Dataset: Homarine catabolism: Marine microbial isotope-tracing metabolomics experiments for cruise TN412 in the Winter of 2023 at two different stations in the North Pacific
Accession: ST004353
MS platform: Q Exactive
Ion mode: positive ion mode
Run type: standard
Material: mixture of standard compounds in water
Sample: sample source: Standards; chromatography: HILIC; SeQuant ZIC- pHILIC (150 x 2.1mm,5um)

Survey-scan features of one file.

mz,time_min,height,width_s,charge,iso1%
420.146,4.74,3.3e4,6,-,-
115.123,4.74,2.9e4,6,-,-
92.058,4.74,2.9e4,10,-,-
157.097,4.74,2.7e4,5,-,-
89.060,4.76,3.7e4,22,-,-
85.040,4.76,2.7e4,22,-,-
138.049,4.77,1.4e5,15,-,-
172.097,4.77,1.2e5,30,-,-
182.118,4.77,6.8e4,26,-,-
98.061,4.77,4.1e4,16,-,-
226.937,4.77,2.8e4,9,-,-
235.081,4.79,5.1e4,61,-,-
164.971,4.79,3.2e4,17,-,-
138.103,4.79,3.1e4,7,-,-
144.928,4.79,2.8e4,18,-,-
236.113,4.79,2.7e4,5,-,-
316.189,4.80,7.6e4,48,-,-
212.074,4.82,6.5e4,10,-,-
360.324,4.82,4.9e4,39,-,-
139.050,4.82,3.4e4,25,-,-
355.935,4.83,3.4e4,12,-,-
159.028,4.85,7.1e4,15,-,-
117.103,4.85,4.5e4,9,-,-
89.108,4.85,3.8e4,60,-,-
215.088,4.85,2.8e4,7,-,-
241.004,4.86,4.5e4,64,-,-
112.051,4.89,5.0e4,10,-,-
165.991,4.89,4.9e4,21,-,-
220.133,4.91,7.2e4,96,-,-
384.359,4.91,2.9e4,20,-,-
142.086,4.92,6.8e4,68,-,-
155.107,4.92,3.7e4,14,-,-
158.081,4.92,3.0e4,10,-,-
230.917,4.94,6.0e4,41,-,-
171.138,4.94,4.8e4,24,-,-
392.288,4.94,4.4e4,48,-,-
200.968,4.95,3.7e4,42,-,-
428.276,4.95,3.3e4,7,-,-
239.149,4.95,3.0e4,5,-,-
89.060,4.95,2.8e4,14,-,-
257.267,4.97,4.7e4,20,-,-
141.984,4.97,2.9e4,14,-,-
199.170,4.98,4.8e4,26,-,-
226.180,4.98,3.9e4,10,-,-
304.248,4.98,2.9e4,10,-,-
112.051,5.00,6.8e4,7,-,-
130.086,5.00,4.3e4,48,-,-
223.097,5.01,4.4e4,33,-,-
109.102,5.01,4.0e4,5,-,-
172.123,5.01,3.9e4,7,-,-
138.103,5.03,2.9e4,5,-,-
131.118,5.04,3.2e4,7,-,-
164.093,5.04,3.0e4,8,-,-
72.045,5.06,2.8e4,5,-,-
140.107,5.07,5.8e4,83,-,-
256.059,5.07,3.7e4,13,-,-
239.148,5.07,3.6e4,5,-,-
474.201,5.07,2.9e4,9,-,-
93.045,5.07,2.9e4,7,-,-
115.076,5.09,6.0e4,26,-,-
310.311,5.09,5.1e4,28,-,-
73.066,5.09,4.5e4,71,-,-
168.985,5.09,4.0e4,14,-,-
112.200,5.09,3.7e4,73,-,-
292.960,5.10,5.3e4,23,-,-
268.104,5.10,4.1e4,20,-,-
96.045,5.10,2.9e4,14,-,-
103.087,5.12,1.7e5,8,-,-
334.944,5.12,5.7e4,95,-,-
105.074,5.12,5.0e4,11,-,-
112.051,5.12,4.8e4,4,-,-
383.218,5.13,6.7e4,115,-,-
358.931,5.15,4.7e4,18,-,-
116.071,5.15,4.5e4,9,-,-
227.184,5.15,3.5e4,10,-,-
151.098,5.16,6.6e4,7,-,-
149.082,5.16,6.4e4,16,-,-
91.051,5.16,6.2e4,9,-,-
152.082,5.16,5.9e4,9,-,-
193.095,5.16,4.9e4,39,-,-
100.040,5.16,4.7e4,21,-,-
233.076,5.16,4.4e4,14,-,-
67.042,5.16,3.7e4,40,-,-
115.095,5.16,3.6e4,56,-,-
200.968,5.16,2.9e4,8,-,-
173.081,5.18,1.1e5,49,-,-
102.067,5.18,8.4e4,14,-,-
127.087,5.18,7.6e4,27,-,-
111.805,5.18,6.6e4,50,-,-
126.066,5.18,6.6e4,13,-,-
112.421,5.18,6.0e4,31,-,-
210.058,5.18,5.6e4,33,-,-
100.051,5.18,5.1e4,20,-,-
84.064,5.18,5.1e4,20,-,-
231.239,5.18,5.1e4,10,-,-
217.089,5.18,4.6e4,55,-,-
144.102,5.20,8.9e4,10,-,-
312.113,5.20,5.5e4,18,-,-
310.311,5.20,4.3e4,9,-,-
213.094,5.20,4.3e4,37,-,-
